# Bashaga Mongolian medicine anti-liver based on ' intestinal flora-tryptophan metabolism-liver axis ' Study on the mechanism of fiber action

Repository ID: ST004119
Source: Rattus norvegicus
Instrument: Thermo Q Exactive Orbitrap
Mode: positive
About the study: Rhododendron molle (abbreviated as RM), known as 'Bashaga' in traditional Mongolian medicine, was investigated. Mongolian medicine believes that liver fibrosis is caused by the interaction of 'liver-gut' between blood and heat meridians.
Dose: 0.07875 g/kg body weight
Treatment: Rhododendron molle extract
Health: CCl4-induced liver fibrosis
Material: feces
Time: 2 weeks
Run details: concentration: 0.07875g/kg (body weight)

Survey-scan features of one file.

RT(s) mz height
242 585.1975 4.4e5
242 203.1068 3.9e5
242 393.2258 3.7e5
242 229.1588 3.0e5
244 345.1337 1.1e6
244 351.2318 7.1e5
244 414.3068 6.3e5
244 423.2745 5.9e5
244 419.3480 5.4e5
244 267.1955 3.5e5
244 341.2688 2.7e5
244 334.2094 2.5e5
246 442.2087 6.8e5
246 285.1121 3.0e5
248 387.2530 2.2e6
248 365.2323 1.1e6
248 271.6487 1.1e6
248 130.0653 9.7e5
248 139.1118 8.6e5
248 675.3048 6.8e5
248 376.3255 5.9e5
248 271.2057 5.3e5
248 285.1850 4.4e5
248 514.3203 4.2e5
248 357.2427 3.6e5
248 412.3054 3.4e5
248 431.2792 2.5e5
248 415.2476 2.4e5
248 460.3135 2.3e5
250 429.3000 2.2e6
250 609.3280 1.5e6
250 351.2530 1.5e6
250 447.3107 1.3e6
250 359.2579 1.2e6
250 369.2424 1.2e6
250 190.0501 1.1e6
250 274.2375 1.1e6
250 341.2474 9.9e5
250 292.1806 9.8e5
250 349.2010 9.1e5
250 425.2512 7.7e5
250 423.2890 6.6e5
250 339.2530 6.5e5
250 397.2565 5.9e5
250 500.3583 5.0e5
250 331.1906 4.9e5
250 451.3200 4.4e5
250 498.3247 4.4e5
250 253.1951 3.8e5
250 505.3523 3.5e5
250 303.1956 3.4e5
250 397.2757 2.6e5
250 305.2108 2.5e5
250 199.9879 2.4e5
250 428.3241 2.3e5
252 201.2343 2.3e6
252 455.3155 2.3e6
252 200.2207 1.4e6
252 347.2215 1.1e6
252 281.1380 7.9e5
252 373.3057 7.8e5
252 384.2379 7.1e5
252 293.1856 5.5e5
252 100.5105 4.8e5
252 627.3384 4.7e5
252 407.2939 4.3e5
252 102.0135 3.6e5
255 405.2636 2.5e6
255 305.1857 2.4e6
255 447.2723 1.1e6
255 327.1676 9.5e5
255 388.2567 6.0e5
255 212.1279 5.5e5
255 546.2711 5.1e5
255 425.2896 4.7e5
257 427.2667 2.4e6
257 442.3161 1.8e6
257 613.3592 1.6e6
257 403.2479 1.3e6
257 273.1484 9.3e5
257 427.2840 8.9e5
257 335.2369 7.1e5
257 549.3764 7.1e5
257 299.2369 7.0e5
257 475.3049 6.6e5
257 503.2988 5.1e5
257 317.2475 4.1e5
257 313.2370 4.1e5
257 128.1435 4.0e5
257 113.0171 3.6e5
257 443.2401 3.5e5
257 157.1013 3.4e5
257 104.0307 3.3e5
257 383.2580 3.2e5
257 217.1589 3.0e5
259 408.3946 2.3e6
259 369.2248 2.2e6
259 413.3040 2.1e6
259 275.2005 1.7e6
259 333.2057 1.2e6
